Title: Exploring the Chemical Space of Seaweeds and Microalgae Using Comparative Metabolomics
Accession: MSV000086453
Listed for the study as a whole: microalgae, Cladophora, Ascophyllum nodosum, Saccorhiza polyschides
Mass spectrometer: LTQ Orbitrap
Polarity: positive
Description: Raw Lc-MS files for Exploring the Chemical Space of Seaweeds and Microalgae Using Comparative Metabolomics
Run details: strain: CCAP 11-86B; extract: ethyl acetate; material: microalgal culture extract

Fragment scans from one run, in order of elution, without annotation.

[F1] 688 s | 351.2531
95.9957 5
113.8910 4
161.1326 20
175.1479 12
183.0478 4
204.9275 35
205.0114 5
210.7761 4
222.9790 4
231.2112 10
241.1949 51
249.1967 4
258.1196 4
258.3253 8
259.2054 100
283.7763 5
284.0663 19
308.8822 5
324.7737 4
351.2521 12

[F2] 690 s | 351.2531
125.8621 7
158.9233 6
161.1324 29
174.1830 6
175.1480 17
188.2076 6
195.0870 5
199.0078 7
204.8420 7
204.9262 38
226.8596 5
231.2107 16
241.1950 60
254.2374 6
258.1090 6
259.2055 100
267.1503 5
274.2568 5
284.0666 22
335.0519 8
335.9327 6
351.2529 15

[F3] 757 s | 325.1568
75.0958 7
90.0138 6
91.0365 6
139.0390 100
161.2073 5
163.1476 13
204.9312 46
212.8917 7
221.1673 6
231.0120 6
249.8821 7
272.9171 6
274.2498 7
284.0669 23
289.1785 7
302.3615 7

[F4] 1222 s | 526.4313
161.2107 6
204.9277 6
204.9370 16
204.9462 28
204.9622 7
205.0318 7
249.9096 6
252.9478 5
253.9926 5
284.0672 18
287.3217 6
298.7839 6
319.7558 5
327.2016 100
335.8407 5
346.8936 6
373.3256 7
381.8294 5
391.2843 29
392.1890 6
471.0157 7
472.4921 11

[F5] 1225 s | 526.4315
136.1696 4
196.8597 4
204.9347 7
204.9409 7
204.9505 31
204.9682 6
205.0355 6
249.9055 6
254.0733 5
271.3236 4
281.9138 4
284.0665 15
327.2010 100
353.7074 4
391.2843 28
392.7492 5
472.4784 7
491.3652 4

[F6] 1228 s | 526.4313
148.0125 6
165.9217 7
174.0153 6
186.9788 6
204.9316 6
204.9413 13
204.9505 31
205.0349 7
214.2467 6
223.2451 5
249.9099 8
274.2788 10
278.3260 5
284.0668 21
288.3553 5
305.2693 6
327.2008 100
335.0582 8
355.1881 6
369.9712 5
435.9915 5
472.4853 9

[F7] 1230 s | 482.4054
190.0177 5
204.9426 11
204.9518 31
216.0630 5
230.7505 6
230.9851 5
235.7907 5
244.7618 5
257.8303 5
258.3052 6
283.1746 100
284.0669 18
288.0069 5
309.8449 5
316.8208 6
336.1913 5
373.3367 6
403.4385 5
469.0446 5

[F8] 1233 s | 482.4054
130.1543 4
161.2082 4
190.2363 5
204.9426 8
204.9524 29
204.9654 6
205.0379 7
252.1443 6
258.3082 7
264.7898 5
274.2746 6
283.1746 100
284.0663 15
324.6522 5
329.1933 5
339.6964 4
353.0385 5
353.3235 5
373.7303 4
391.2832 22
394.0349 6
472.4807 9

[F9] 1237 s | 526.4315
165.0847 5
191.8441 6
199.0760 6
204.8616 6
204.9468 32
205.0318 6
240.0466 5
249.9051 5
251.9577 7
258.2225 6
284.0677 15
302.3758 6
327.2020 100
328.0338 5
335.6884 5
365.7851 5
373.2889 6
373.3094 6
391.2843 35
472.4791 8
475.7952 5
476.3272 5

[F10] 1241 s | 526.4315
185.9180 4
204.8698 6
204.9467 9
204.9555 31
205.0411 5
209.9902 5
240.2765 5
249.9060 5
251.9494 6
283.1731 4
284.0669 19
295.7581 5
327.2007 100
328.2987 5
329.0761 7
335.0508 5
345.0314 4
362.2346 5
469.4819 4
472.4790 7
508.4059 5
510.3887 6

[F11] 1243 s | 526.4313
176.1978 4
199.0517 5
199.9822 4
204.9535 28
205.0414 4
251.9240 4
258.2028 5
274.2836 6
284.0669 16
327.2016 100
333.4131 5
335.0653 4
360.3027 4
391.2843 25
423.7878 5
471.1393 4
472.4947 9
491.9704 5

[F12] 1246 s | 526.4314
204.8608 6
204.9356 13
204.9454 26
204.9556 9
204.9652 5
205.0305 7
251.9372 5
259.7299 4
268.0054 4
274.2592 5
284.0668 13
299.1760 6
327.2009 100
329.0618 7
391.2839 18
418.1624 4
418.5068 5
420.2824 4
463.7471 4
505.3225 4
520.3225 5
524.8624 5

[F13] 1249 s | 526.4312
143.9845 4
155.1701 5
165.9286 4
200.8449 5
204.9328 6
204.9428 14
204.9519 20
212.1236 4
238.7558 4
251.9294 4
259.1908 5
274.2911 6
284.0670 17
286.3284 5
327.2012 100
329.0901 4
373.3383 5
382.8967 5
389.4777 6
391.2843 25
452.2726 4
472.5193 5

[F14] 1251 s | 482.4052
170.7922 5
176.1909 4
199.0535 6
204.8657 6
204.9407 11
204.9500 34
216.1374 5
224.7514 5
227.9762 5
258.2973 5
264.8175 4
276.7821 5
283.1748 100
284.0666 17
288.7467 5
329.0450 6
361.4295 6
391.2841 25
445.3229 5
467.1173 5
472.4650 11
472.9812 5

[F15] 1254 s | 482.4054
174.0078 4
199.0377 4
202.0770 4
204.9282 7
204.9537 25
209.0532 4
249.8833 5
271.1311 4
271.7491 4
283.1748 100
284.0669 13
302.3587 5
325.2550 5
329.8523 5
472.4340 6

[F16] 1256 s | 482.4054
149.9162 4
178.9076 4
204.9464 30
249.8801 5
251.9066 5
278.3475 4
283.1746 100
284.0673 15
285.2229 4
302.3545 6
329.0211 5
335.0193 5
364.0701 4
472.4309 7

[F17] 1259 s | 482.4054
121.0442 5
154.0215 5
185.8027 5
204.8598 9
204.9444 31
221.2380 5
224.2854 5
235.8940 6
248.8289 5
250.0030 5
281.3075 5
283.1749 100
284.0671 18
329.0438 7
329.2030 6
356.9802 6
372.2823 5
391.2843 30
418.4911 7
439.7559 6
442.5349 6
472.4430 8

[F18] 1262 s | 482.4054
125.8531 7
173.7940 6
204.9402 16
204.9497 35
217.1444 7
218.8889 6
258.2963 9
274.9776 8
283.1752 100
284.0674 23
316.7107 7
329.0372 9
373.2897 9
388.4025 7
391.2843 40
415.3797 7
418.4979 12
426.9562 8
472.4403 11

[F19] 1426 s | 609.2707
204.9507 16
284.0674 8
389.4793 5
391.2843 14
515.2440 11
531.2391 100
559.2345 37

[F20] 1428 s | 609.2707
204.9505 22
274.2543 6
284.0671 10
329.0113 4
391.2841 12
418.5000 5
515.2424 12
531.2379 100
559.2327 29

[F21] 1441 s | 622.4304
204.8630 6
204.9494 28
215.2683 4
225.1805 5
272.3006 4
274.2508 5
284.0663 14
389.4783 10
391.2845 22
391.3349 100
418.4931 6
460.7875 5
472.4399 6
537.5287 6
563.3799 5
575.1182 4

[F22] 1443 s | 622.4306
204.8650 6
204.9406 7
204.9499 25
205.0345 6
251.8882 5
284.0666 13
373.2946 6
389.4700 10
391.2834 19
391.3350 100
429.3357 5
472.4529 4
554.3666 4

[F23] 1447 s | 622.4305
186.7725 5
187.9313 4
188.1877 5
204.8651 6
204.9498 32
249.9143 4
274.2831 8
284.0663 15
312.8051 6
316.0382 4
329.0010 7
360.9308 5
370.4576 4
373.3352 5
374.1489 4
377.9874 4
389.4686 9
391.2824 19
391.3349 100
414.0576 4
570.3776 5
617.1408 6

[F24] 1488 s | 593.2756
204.9530 20
284.0667 9
389.4629 6
391.2828 11
533.2534 100
593.2745 94

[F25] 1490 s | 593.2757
204.9512 12
284.0666 7
391.2833 10
533.2537 93
593.2747 100

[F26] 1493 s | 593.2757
204.9447 5
204.9544 18
204.9677 5
284.0676 9
391.2845 12
418.5137 6
462.2402 4
533.2552 5
534.2584 100
537.5640 5

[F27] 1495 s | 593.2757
204.9518 22
205.0359 5
274.2411 6
284.0665 11
391.2842 9
474.2361 5
533.2538 8
534.2565 100

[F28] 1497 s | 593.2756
204.9426 6
204.9510 11
284.0665 8
533.2537 100
593.2746 100

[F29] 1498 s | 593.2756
204.8700 6
204.9542 29
205.0391 5
249.8863 4
284.0669 16
325.3751 5
329.0198 4
391.2833 22
472.3865 4
472.4469 6
511.0800 5
534.2567 100
537.5427 6
559.0358 5
588.6648 4

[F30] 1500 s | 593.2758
204.8679 5
204.9448 7
204.9540 19
205.0392 6
284.0671 9
373.2828 5
391.2841 13
533.2535 95
537.5259 6
593.2745 100

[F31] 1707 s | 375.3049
103.9770 7
105.8700 7
189.9450 7
191.9375 7
195.1154 7
204.8690 8
204.9542 37
205.0392 8
223.1488 18
235.1489 8
244.8955 7
249.1637 100
250.1718 13
251.1791 63
259.2647 7
284.0679 23
291.2108 15
302.3680 7
305.2256 7
335.0337 7
373.2976 6
375.3046 30

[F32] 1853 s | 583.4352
204.8857 10
204.9606 11
204.9698 42
206.0375 6
215.0612 6
249.8999 8
259.1644 7
274.2675 7
284.0671 20
335.2588 8
367.1941 8
378.2304 6
379.2610 7
472.4661 11
473.3759 32
491.3875 100
509.3982 22
511.2856 6
516.7421 8
537.5638 10
547.4130 10
583.4340 19

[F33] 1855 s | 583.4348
161.2018 6
178.9379 7
204.9616 12
204.9703 27
211.1484 7
274.2879 6
284.0662 17
285.1681 6
328.9826 7
335.2575 11
373.3348 7
389.4536 15
406.0174 5
472.5026 8
473.3769 29
491.3870 100
509.3970 35
537.6006 6
547.4095 10
579.5040 5
581.8611 5
583.4347 25

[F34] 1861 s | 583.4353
204.9454 4
204.9630 7
204.9720 18
231.1737 5
284.0670 10
335.2584 9
389.4598 5
473.3770 33
491.3872 100
509.3978 21
537.3931 4
547.4142 5
565.4225 4
583.4350 32

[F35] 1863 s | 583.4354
204.8882 5
204.9728 23
204.9853 5
249.9193 6
284.0663 13
305.2085 5
335.2587 9
337.2727 5
350.7519 4
373.3388 4
393.2776 5
425.1672 4
431.3344 5
473.3771 34
491.3874 100
509.3977 28
547.4108 8
583.4345 24

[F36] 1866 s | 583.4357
151.9968 8
199.0196 7
199.0274 8
204.9547 8
204.9653 14
204.9740 44
258.1012 8
274.2753 11
284.0667 24
335.0546 8
373.3172 14
391.2876 7
468.7650 8
472.4783 10
473.3764 32
486.4045 7
491.3878 100
509.3971 33
517.0566 7
537.5877 7
547.4116 10
583.4334 22

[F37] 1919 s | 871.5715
251.9015 4
258.2443 3
272.9691 3
284.0664 12
373.3101 4
382.7385 4
389.4528 10
472.4742 5
524.4151 4
533.2532 4
537.5740 5
593.2737 13
610.4039 4
623.8397 4
644.8662 5
712.3810 3
715.6947 4
752.2902 4
761.6821 3
764.9680 4
806.6168 5
871.5707 100

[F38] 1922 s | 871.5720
250.9618 3
284.0668 11
321.3424 3
352.6556 3
365.1250 3
431.1498 3
471.6798 3
472.4778 4
547.9132 3
593.2747 10
625.1814 3
644.8807 5
678.6944 4
700.7712 3
715.7003 3
840.8664 5
871.5700 100

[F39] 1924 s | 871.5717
274.2677 3
284.0669 11
287.9215 3
329.0152 4
373.3109 3
389.4809 8
403.7296 4
422.7455 3
472.4677 5
531.0291 3
593.2751 15
617.1028 4
644.8726 6
693.4106 3
715.6942 4
726.1193 3
750.9958 3
774.7820 3
806.6083 5
815.7784 3
840.9061 3
871.5701 100

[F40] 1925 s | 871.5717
254.8916 36
274.2642 54
284.0660 100
302.3781 44
378.1540 34
389.4382 34
389.4778 76
418.5147 46
480.7929 39
522.0214 36
524.2617 38
535.5051 41
537.5594 51
554.3347 35
593.2742 47
609.1636 36
644.8950 62
701.6429 40
720.3665 38
742.4673 41
823.2208 38
861.9336 33

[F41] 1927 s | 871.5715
239.0988 2
284.0666 10
294.7061 3
302.3617 3
373.2863 4
389.4705 4
418.4931 4
429.9961 3
448.9697 3
472.4347 5
479.5377 3
527.1427 3
533.2564 4
537.5312 3
557.5789 4
573.0259 3
593.2740 14
644.8885 6
743.9448 3
803.0527 3
806.6164 6
871.5706 100

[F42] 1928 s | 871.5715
251.9106 27
283.0946 30
284.0663 100
352.4109 27
418.4945 34
418.7564 28
472.4428 45
486.9561 38
506.9785 28
526.1313 31
537.5320 46
552.6525 29
567.5455 29
593.2753 39
594.2813 42
610.5189 28
644.8940 39
715.6725 37
724.9999 28
728.2726 27
781.9044 27
782.7594 29

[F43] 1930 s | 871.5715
251.9147 31
274.2446 38
276.0537 27
284.0667 100
296.8571 34
302.3567 44
327.0791 31
335.7302 29
366.8724 30
389.3770 30
389.4516 60
389.4716 32
418.4895 28
440.9166 30
526.0872 30
593.2739 38
594.2783 64
644.8988 41
715.6422 35
724.9435 33
743.4647 26
825.6298 32

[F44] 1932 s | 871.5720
231.1182 3
249.9024 4
284.0667 12
329.0363 4
332.9852 3
335.0519 3
373.3094 3
389.4708 9
509.1377 4
533.2531 5
593.2740 17
627.8579 3
644.9119 8
698.3857 3
700.9434 3
744.2689 4
817.2577 3
840.8978 4
871.5707 100

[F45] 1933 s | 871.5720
253.1595 29
279.0155 24
284.0669 100
288.0381 29
329.0320 35
373.3002 35
389.4619 68
398.1357 28
536.2723 32
537.5444 40
549.3983 27
579.6601 27
594.2790 66
617.0828 42
643.4891 31
644.9078 62
715.6625 35
741.6516 27
744.3914 33
754.9797 25
806.6273 51
839.9012 42

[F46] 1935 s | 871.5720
258.8340 4
261.0054 4
284.0675 12
284.3553 4
373.2768 4
378.0847 3
389.4667 12
418.4862 5
457.8596 4
466.0958 4
472.4274 5
583.6264 3
593.2742 18
644.8682 6
691.2348 4
709.6752 3
715.6368 4
737.4734 4
761.4579 4
789.0416 4
860.3398 4
871.5706 100

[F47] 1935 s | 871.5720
249.9026 25
274.0554 34
274.2661 41
283.7749 26
284.0665 100
350.2605 28
352.0228 28
389.4772 81
401.9518 30
468.0396 25
472.4643 46
537.5726 29
543.0442 30
580.9094 27
588.5115 29
594.2775 50
644.8726 49
706.4573 29
727.6839 36
744.2563 31
819.8856 45
832.7240 35

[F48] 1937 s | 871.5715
233.2651 4
274.2606 4
284.0674 10
302.3744 6
306.9572 4
389.4704 8
418.5070 4
460.3550 3
472.4595 5
481.2818 3
537.5510 3
560.3504 3
593.2735 15
617.0900 5
644.8865 5
682.5623 3
750.8422 3
778.2524 3
806.6239 6
842.4288 3
849.2103 3
871.5706 100

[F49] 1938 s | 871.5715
251.9142 36
283.8712 33
284.0668 100
315.2553 24
373.2964 37
389.4655 70
415.6791 27
418.5065 39
472.4552 48
495.5052 28
527.1647 26
663.9469 30
678.1583 31
732.1894 26
745.7139 33
806.6317 37
840.8967 31
843.0607 26

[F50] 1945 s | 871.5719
227.0844 4
269.2358 3
272.7609 3
274.2523 4
284.0672 12
292.7647 4
302.3651 4
335.0279 3
389.4774 10
431.3149 4
451.9550 4
472.4410 7
531.0115 4
561.2478 3
567.9488 4
593.2748 15
627.6919 3
644.8944 8
839.8957 4
840.9088 6
851.5244 4
871.5703 100

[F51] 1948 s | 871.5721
249.8987 35
274.2672 36
284.0665 100
297.2599 34
321.3373 32
372.7027 34
389.4721 96
430.7295 32
453.4412 30
459.0298 32
472.4687 57
574.6664 33
594.2789 40
616.1595 30
644.9007 52
653.4081 32
674.7571 46
715.6932 35
769.1464 31
772.1407 35
788.9764 44
840.9127 32

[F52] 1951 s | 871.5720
251.9110 40
258.2776 36
284.0665 100
302.3566 34
305.1362 30
329.0210 39
353.2776 33
360.2288 30
467.1243 38
472.4303 58
483.2409 31
517.0135 37
538.0508 38
594.2797 80
625.2409 32
644.8832 67
712.5172 42
744.4238 34
766.9175 34
799.4962 33
806.6438 50
842.9673 41

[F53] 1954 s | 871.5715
250.7614 29
284.0667 100
321.7904 27
325.2681 28
335.0642 31
351.0255 24
354.9189 28
356.0443 24
373.3239 36
380.6530 24
389.4648 42
415.8970 28
472.4907 46
543.7031 31
593.2726 36
594.2776 87
644.9009 52
744.0214 28
839.9810 37
845.2672 32

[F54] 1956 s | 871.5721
249.8847 32
284.0666 100
329.0303 33
347.9241 29
389.4783 56
398.3454 29
399.1212 32
404.8741 27
466.9308 31
547.8971 34
574.0618 25
591.2886 26
593.2768 37
594.2720 46
677.2117 26
703.2061 27
732.5740 33
765.0793 30
788.9637 36
818.0447 29
819.8951 28
840.8738 48

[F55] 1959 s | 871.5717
252.2762 33
274.2670 38
284.0672 100
373.3134 31
391.6645 34
422.3563 30
448.8177 30
472.4785 45
514.7817 32
515.4003 31
537.5616 45
593.2719 72
594.2786 69
617.1089 41
644.8811 40
659.0530 33
715.6985 36
788.9504 37
801.8973 33
806.6353 57
819.8979 38
840.9210 56

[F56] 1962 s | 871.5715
237.2757 24
257.1008 29
284.0667 100
302.3765 43
316.1402 26
472.4651 48
593.2679 36
594.2789 41
629.4280 32
644.8568 36
677.2614 24
715.6831 29
738.2743 28
747.3593 29
797.0271 27
820.5652 32

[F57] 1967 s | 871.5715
239.9026 26
284.0667 100
288.7072 22
380.3148 26
409.1242 24
424.3520 26
426.7627 27
471.8029 25
537.5760 30
548.1965 25
593.2768 27
594.2760 86
599.3764 26
617.1148 29
644.8533 40
650.7841 26
715.7041 38
792.4228 22
843.7775 24

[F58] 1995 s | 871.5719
239.2479 26
249.8787 24
284.0670 84
302.3550 27
335.0146 26
360.4346 23
373.2782 29
389.4585 35
420.9125 23
432.2610 22
472.4264 38
562.9937 24
572.7266 27
585.4575 30
593.2722 51
594.2762 100
644.8013 38
647.3695 25
710.1880 23
724.0087 26
744.0404 24
766.9361 27

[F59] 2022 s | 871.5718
249.8963 30
256.2748 29
284.0670 100
295.1613 25
302.3744 34
304.0684 24
319.2031 26
320.1278 23
389.4634 49
389.7686 26
445.2355 30
472.4589 43
500.9656 25
565.2294 28
644.8052 43
673.2443 23
716.6443 23
806.6853 29
808.4927 24
839.9205 42
846.8754 34
858.5845 31

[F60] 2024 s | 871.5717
274.2550 24
284.0658 100
302.3610 32
328.9854 36
337.2247 27
370.1496 28
373.2916 40
396.2766 34
418.4987 47
453.5149 35
472.4466 44
487.5309 27
537.5237 43
565.4558 26
594.2773 39
618.2629 35
638.5017 33
644.8011 59
720.9258 32
746.0532 32
749.7606 32
860.9796 29

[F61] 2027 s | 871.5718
251.8697 34
256.9766 27
284.0666 100
373.2835 30
389.4671 66
468.1245 29
472.4375 33
537.5298 30
560.2369 31
617.0527 39
631.7153 27
644.7859 52
649.9180 32
706.7825 35
731.5583 29
742.6115 46
788.9283 36
819.8823 41
822.0054 27
830.8751 28
839.8932 29
840.8802 39

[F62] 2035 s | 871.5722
232.7993 25
274.2336 29
275.2416 24
284.0665 100
335.0091 28
372.9261 23
418.4682 36
537.4983 39
594.2775 36
644.7662 58
742.8319 30
804.9366 26
806.6758 38
840.9272 39
842.5024 31

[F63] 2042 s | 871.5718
257.9715 42
258.3145 47
284.0663 100
323.8058 39
367.3598 39
369.2995 36
373.3315 35
446.1735 35
516.4086 36
540.2888 33
594.2769 46
595.2805 50
617.1360 39
644.8152 73
743.5243 41
806.6749 56
